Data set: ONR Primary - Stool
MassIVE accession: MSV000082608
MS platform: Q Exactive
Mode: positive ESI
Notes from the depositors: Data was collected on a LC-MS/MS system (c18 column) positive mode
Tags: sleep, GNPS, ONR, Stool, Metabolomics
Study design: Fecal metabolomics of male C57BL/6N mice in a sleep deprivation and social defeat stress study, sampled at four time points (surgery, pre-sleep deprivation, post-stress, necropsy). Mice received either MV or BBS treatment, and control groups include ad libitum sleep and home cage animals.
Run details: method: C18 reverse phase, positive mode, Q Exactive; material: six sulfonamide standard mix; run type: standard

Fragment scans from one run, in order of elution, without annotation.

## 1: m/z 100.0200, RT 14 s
95.019: 14
89.001: 9
88.004: 22
82.014: 100
77.009: 77
59.941: 67
59.931: 9
58.998: 91
58.933: 29
57.935: 12

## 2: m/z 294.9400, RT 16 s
248.941: 29
226.945: 42
158.964: 33
145.141: 7
90.977: 100
80.948: 7
67.089: 6

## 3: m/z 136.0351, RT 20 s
136.035: 24
122.019: 100
121.966: 7
117.959: 16
113.019: 44
99.003: 13
97.008: 14
93.946: 6
84.960: 19
76.933: 16

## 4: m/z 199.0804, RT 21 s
199.079: 28
182.118: 24
176.981: 11
138.027: 100
134.973: 31
116.962: 26
100.076: 13
95.022: 12
84.960: 12
74.097: 71

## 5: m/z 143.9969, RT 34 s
122.019: 43
121.966: 5
120.981: 6
120.024: 26
102.970: 18
97.008: 11
84.960: 100

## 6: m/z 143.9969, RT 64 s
122.019: 39
120.981: 6
120.024: 25
102.970: 19
97.008: 9
84.960: 100

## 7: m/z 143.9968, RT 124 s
122.019: 50
121.966: 4
120.981: 5
120.024: 36
102.970: 18
97.008: 14
84.960: 100
78.997: 3

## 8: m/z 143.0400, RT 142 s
120.981: 6
120.024: 100
102.970: 16
102.013: 7
97.008: 24
88.023: 7
84.960: 78
79.018: 14
78.997: 6
60.958: 5

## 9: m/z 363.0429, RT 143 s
363.042: 41
357.401: 6
353.059: 100
335.048: 28
271.308: 5
253.892: 6
226.050: 8
208.039: 27
106.107: 5

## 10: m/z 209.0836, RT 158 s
209.084: 21
181.089: 14
149.060: 10
143.997: 28
125.986: 12
102.971: 13
84.960: 100

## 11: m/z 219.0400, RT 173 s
219.044: 100
185.082: 7
184.075: 20
153.018: 4
86.884: 4
80.962: 3

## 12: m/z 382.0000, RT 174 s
376.999: 18
366.985: 5
358.989: 100
340.977: 24
337.187: 5
181.929: 4
159.067: 4
108.044: 5

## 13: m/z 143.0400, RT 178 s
120.981: 3
120.024: 100
102.970: 16
102.013: 7
97.008: 24
88.023: 3
84.960: 65
79.018: 10
78.997: 6
60.958: 6

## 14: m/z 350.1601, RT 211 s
350.160: 100
292.939: 6
272.091: 11
254.081: 42
90.977: 8

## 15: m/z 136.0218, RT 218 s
136.022: 100
109.076: 3
107.049: 3
95.085: 2
95.060: 3
93.069: 3
91.054: 3
70.942: 2

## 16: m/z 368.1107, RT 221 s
368.111: 100
351.103: 7
350.100: 59

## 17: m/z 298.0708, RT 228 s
298.072: 67
250.939: 23
232.929: 100
214.918: 23
116.111: 17
84.960: 28
58.893: 15

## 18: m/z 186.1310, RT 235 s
163.115: 100
102.971: 18
95.016: 52
93.037: 77
88.022: 20
84.960: 71
79.021: 84
75.026: 24
74.097: 19
61.011: 39

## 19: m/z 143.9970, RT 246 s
122.019: 100
121.966: 23
120.024: 43
102.970: 12
97.008: 22
88.023: 25
84.960: 76
79.018: 55
70.013: 9
60.958: 8

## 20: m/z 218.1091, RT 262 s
218.109: 100
204.089: 1
203.086: 32
202.077: 3

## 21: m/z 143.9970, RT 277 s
122.019: 100
121.966: 38
120.024: 34
102.970: 13
97.008: 16
88.023: 23
84.960: 68
79.018: 50
62.929: 7
60.958: 9

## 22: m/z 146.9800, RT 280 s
142.025: 5
130.029: 12
124.015: 51
123.964: 100
123.023: 4
122.019: 15
119.085: 3
105.954: 5
64.955: 5
64.928: 19

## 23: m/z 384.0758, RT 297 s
384.076: 100
346.098: 10
328.087: 12
316.087: 13
178.004: 6
71.008: 5
69.992: 5
66.033: 5
59.061: 6
54.932: 6

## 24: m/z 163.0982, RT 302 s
163.098: 96
140.972: 15
140.030: 27
139.982: 54
121.957: 15
118.035: 28
116.966: 22
113.964: 18
100.024: 100
82.014: 14

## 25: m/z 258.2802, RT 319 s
258.279: 100
215.070: 22
204.064: 10
171.152: 5
159.979: 4
111.040: 4
103.007: 5
60.935: 4
56.965: 32
54.957: 3

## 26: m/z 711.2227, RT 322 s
416.102: 24
399.095: 8
398.091: 100
370.060: 5
334.096: 4
328.086: 3
316.086: 12
276.091: 4

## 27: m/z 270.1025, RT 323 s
270.103: 100
241.106: 5
214.114: 10
213.110: 62
212.107: 12
186.119: 3
185.116: 27
184.112: 7

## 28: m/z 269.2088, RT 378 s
269.209: 100
146.847: 6
83.086: 6

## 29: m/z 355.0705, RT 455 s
355.071: 41
331.302: 7
285.010: 47
131.089: 16
117.073: 20
95.016: 38
93.037: 25
91.058: 100
79.021: 19
73.047: 33

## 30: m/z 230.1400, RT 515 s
230.142: 100
189.114: 9
149.083: 6
148.087: 11
116.124: 6
80.094: 6
78.023: 5
62.060: 5

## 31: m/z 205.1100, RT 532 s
154.990: 11
131.974: 46
113.964: 100
90.948: 3
72.937: 9

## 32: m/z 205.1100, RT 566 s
205.109: 7
164.082: 3
163.098: 5
154.990: 11
131.974: 40
113.964: 100
90.948: 4
72.937: 8

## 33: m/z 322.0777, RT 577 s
300.062: 13
299.062: 100
283.031: 10
281.050: 11

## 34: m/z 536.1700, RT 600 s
344.978: 6
300.063: 11
299.093: 5
299.062: 100
281.052: 13
239.096: 12
167.056: 45
149.046: 15
91.058: 15
73.047: 5

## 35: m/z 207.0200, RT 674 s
184.002: 11
165.991: 6
156.991: 5
133.975: 31
116.973: 5
115.964: 100
84.960: 5

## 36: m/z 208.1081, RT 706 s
208.105: 75
190.097: 68
167.093: 48
166.097: 100
165.113: 49
150.066: 45
149.107: 44
149.071: 50
148.087: 53
125.082: 42

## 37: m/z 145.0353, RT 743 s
122.019: 100
121.966: 32
102.970: 7
97.008: 9
84.960: 36
62.929: 5
